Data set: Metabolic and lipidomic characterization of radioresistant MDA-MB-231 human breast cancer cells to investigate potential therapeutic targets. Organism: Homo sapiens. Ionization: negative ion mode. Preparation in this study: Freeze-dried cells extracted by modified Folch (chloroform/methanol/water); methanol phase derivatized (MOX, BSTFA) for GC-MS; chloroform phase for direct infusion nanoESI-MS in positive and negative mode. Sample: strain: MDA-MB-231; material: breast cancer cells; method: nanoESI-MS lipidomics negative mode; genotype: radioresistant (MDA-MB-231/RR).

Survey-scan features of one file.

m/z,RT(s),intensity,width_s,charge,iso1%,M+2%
577.1,21,4.2e3,3,-,-,-
508.4,21,2.9e3,3,-,-,-
578.2,21,6.6e3,6,-,-,-
539.0,21,6.2e3,3,-,-,-
600.1,21,4.1e3,6,-,-,-
773.5,21,3.7e3,3,-,-,-
630.3,21,3.5e3,4,-,-,-
635.1,21,3.4e3,5,1,50,-
599.9,21,3.4e3,13,-,-,-
511.5,21,3.3e3,2,-,-,-
716.5,21,3.3e3,5,-,-,-
749.5,21,3.1e3,5,-,-,-
836.3,21,3.0e3,2,1,58,-
598.4,21,2.7e3,2,-,-,-
785.1,22,6.6e3,3,-,-,-
558.3,22,5.0e3,4,-,-,-
539.6,22,4.6e3,1,-,-,-
766.6,22,3.7e3,3,-,-,-
1060.1,22,3.2e3,1,-,-,-
638.5,22,2.7e3,8,-,-,-
811.6,22,3.3e3,4,1,71,-
614.8,22,3.1e3,4,-,-,-
1068.1,22,2.8e3,3,-,-,-
761.6,22,6.2e3,3,-,-,-
590.3,22,5.6e3,2,-,-,-
577.2,22,4.1e3,7,-,-,-
1064.5,22,3.3e3,6,-,-,-
810.9,22,2.9e3,4,-,-,-
883.4,22,2.8e3,2,-,-,-
1012.5,22,2.8e3,10,-,-,-
557.0,22,6.1e3,14,-,-,-
509.1,22,5.8e3,7,-,-,-
758.2,22,5.2e3,13,-,-,-
759.5,22,4.9e3,3,-,-,-
613.4,22,4.3e3,2,-,-,-
1066.3,22,4.0e3,2,-,-,-
888.6,22,3.3e3,5,1,77,-
640.1,22,3.2e3,15,-,-,-
508.7,22,3.0e3,1,-,-,-
1038.4,22,2.8e3,2,-,-,-
816.4,22,2.7e3,6,-,-,-
790.4,22,5.7e3,6,-,-,-
592.1,22,5.2e3,7,-,-,-
591.1,22,4.0e3,8,-,-,-
834.7,22,3.8e3,5,-,-,-
1014.9,22,3.2e3,2,-,-,-
1070.6,22,2.7e3,3,1,66,-
560.1,22,5.2e3,16,-,-,-
719.6,22,4.5e3,5,-,-,-
811.2,22,3.1e3,3,-,-,-
566.3,22,7.2e3,3,1,44,-
593.5,22,4.8e3,4,-,-,-
631.8,22,4.2e3,1,-,-,-
783.6,22,3.7e3,8,-,-,-
888.5,22,3.5e3,3,1,71,-
861.5,22,3.2e3,10,-,-,-
744.5,22,3.1e3,7,-,-,-
1088.4,22,2.8e3,14,-,-,-
818.5,22,4.8e3,2,-,-,-
835.6,22,4.2e3,3,-,-,-
630.9,22,4.1e3,15,-,-,-
806.5,22,4.1e3,2,-,-,-
845.6,22,4.1e3,0,-,-,-
556.6,22,4.1e3,2,-,-,-
641.4,22,3.0e3,26,-,-,-
591.4,22,3.0e3,1,-,-,-
599.4,22,3.0e3,5,-,-,-
643.9,22,2.8e3,3,-,-,-
722.6,23,4.8e3,5,-,-,-
745.6,23,3.0e3,5,-,-,-
551.4,23,2.9e3,1,-,-,-
783.2,23,2.7e3,8,-,-,-
595.2,23,5.3e3,15,-,-,-
568.2,23,4.3e3,5,-,-,-
579.0,23,4.1e3,12,-,-,-
623.8,23,3.4e3,4,-,-,-
552.3,23,3.1e3,2,-,-,-
1069.5,23,2.9e3,9,-,-,-
561.8,23,6.3e3,3,-,-,-
718.7,23,5.9e3,3,-,-,-
590.1,23,5.1e3,5,-,-,-
560.4,23,4.8e3,4,-,-,-
534.2,23,4.3e3,3,-,-,-
552.1,23,3.4e3,7,-,-,-
834.4,23,4.0e3,9,-,-,-
623.4,23,2.9e3,2,-,-,-
616.0,23,5.7e3,5,-,-,-
1040.5,23,4.1e3,9,1,91,-
618.0,23,3.6e3,9,1,54,-
1067.9,23,3.1e3,12,-,-,-
1012.6,23,2.8e3,7,-,-,-
612.5,23,7.1e3,22,-,-,-
612.2,23,6.8e3,15,-,-,-
630.9,23,4.8e3,2,-,-,-
635.0,23,3.6e3,9,-,-,-
617.5,23,2.9e3,4,-,-,-
568.4,23,4.0e3,2,-,-,-
569.2,23,3.1e3,10,-,-,-
1039.7,23,2.8e3,1,-,-,-
596.2,23,5.7e3,8,-,-,-
790.6,23,4.4e3,1,-,-,-
575.8,23,4.0e3,3,-,-,-
1014.4,23,3.4e3,2,1,76,-
557.0,24,5.2e3,6,-,-,-
719.5,24,4.5e3,7,-,-,-
605.9,24,3.7e3,3,-,-,-
508.6,24,3.1e3,1,-,-,-
1063.2,24,2.8e3,8,-,-,-
626.0,24,2.7e3,13,-,-,-
535.8,24,6.6e3,6,-,-,-
632.9,24,4.0e3,6,-,-,-
596.8,24,3.9e3,5,-,-,-
592.8,24,3.4e3,8,-,-,-
693.6,24,2.9e3,2,-,-,-
575.3,24,2.7e3,8,-,-,-
609.6,24,5.4e3,3,-,-,-
617.2,24,2.8e3,6,-,-,-
604.8,24,2.8e3,9,-,-,-
887.7,24,5.7e3,3,-,-,-
834.0,24,3.9e3,11,-,-,-
598.0,24,3.9e3,7,-,-,-
540.0,24,3.6e3,7,-,-,-
553.1,24,3.3e3,10,-,-,-
1042.6,24,3.3e3,7,1,62,-
666.2,24,3.2e3,4,-,-,-
791.4,24,3.2e3,5,-,-,-
580.3,24,5.2e3,11,-,-,-
749.8,24,3.5e3,2,-,-,-
631.8,24,3.5e3,9,-,-,-
596.5,24,4.8e3,2,-,-,-
806.7,24,4.6e3,7,-,-,-
885.2,24,3.1e3,1,-,-,-
816.4,24,3.1e3,4,-,-,-
592.2,24,5.7e3,9,-,-,-
556.5,24,4.3e3,2,-,-,-
832.4,24,3.5e3,11,-,-,-
844.3,24,3.5e3,8,1,65,-
512.2,24,3.0e3,12,-,-,-
720.6,24,2.9e3,3,-,-,-
635.2,25,2.8e3,3,-,-,-
539.0,25,6.8e3,5,-,-,-
809.9,25,4.2e3,9,1,52,-
580.6,25,3.9e3,4,-,-,-
509.4,25,3.6e3,2,-,-,-
533.2,25,3.2e3,9,-,-,-
1063.5,25,3.1e3,5,-,-,-
1062.1,25,3.0e3,27,-,-,-
569.1,25,2.9e3,8,-,-,-
566.3,25,7.2e3,1,-,-,-
613.0,25,6.8e3,13,-,-,-
1066.4,25,3.7e3,9,-,-,-
551.2,25,3.7e3,5,-,-,-
831.4,25,3.2e3,7,-,-,-
536.3,25,6.5e3,1,-,-,-
581.1,25,4.1e3,11,-,-,-
833.6,25,3.9e3,14,-,-,-
864.6,25,3.2e3,7,1,82,-
576.1,25,5.6e3,7,-,-,-
606.2,25,4.4e3,6,-,-,-
774.6,25,4.2e3,8,-,-,-
844.6,25,3.7e3,4,-,-,-
820.4,25,3.3e3,9,-,-,-
744.5,25,3.3e3,6,-,-,-
510.1,25,3.1e3,5,-,-,-
1060.5,25,3.0e3,4,-,-,-
582.1,25,6.0e3,5,-,-,-
587.6,25,5.0e3,5,-,-,-
773.6,25,3.1e3,2,-,-,-
716.5,25,2.8e3,2,-,-,-
791.7,25,2.8e3,2,-,-,-
579.7,25,3.3e3,8,-,-,-
751.6,25,2.8e3,2,-,-,-
820.5,25,2.7e3,8,-,-,-
537.9,26,5.9e3,7,-,-,-
588.8,26,4.6e3,5,-,-,-
888.6,26,4.5e3,4,-,-,-
577.5,26,4.4e3,4,-,-,-
1067.9,26,4.0e3,14,-,-,-
557.9,26,3.6e3,6,-,-,-
766.4,26,3.6e3,2,-,-,-
615.1,26,3.4e3,9,-,-,-
659.3,26,2.8e3,7,-,-,-
624.1,26,2.8e3,9,-,-,-
746.6,26,2.8e3,5,-,-,-
747.3,26,4.6e3,1,-,-,-
1046.9,26,2.7e3,3,-,-,-
748.6,26,6.8e3,5,-,-,-
511.0,26,4.4e3,7,-,-,-
510.9,26,4.0e3,2,-,-,-
745.6,26,2.9e3,2,-,-,-
862.6,26,2.7e3,4,-,-,-
611.1,26,7.1e3,11,-,-,-
886.8,26,5.0e3,1,-,-,-
805.9,26,3.5e3,9,-,-,-
595.6,26,3.4e3,1,-,-,-
863.8,26,3.2e3,4,-,-,-
533.0,26,3.0e3,8,-,-,-
889.5,26,2.7e3,2,-,-,-
568.1,26,4.8e3,7,-,-,-
835.6,26,4.6e3,5,1,72,-
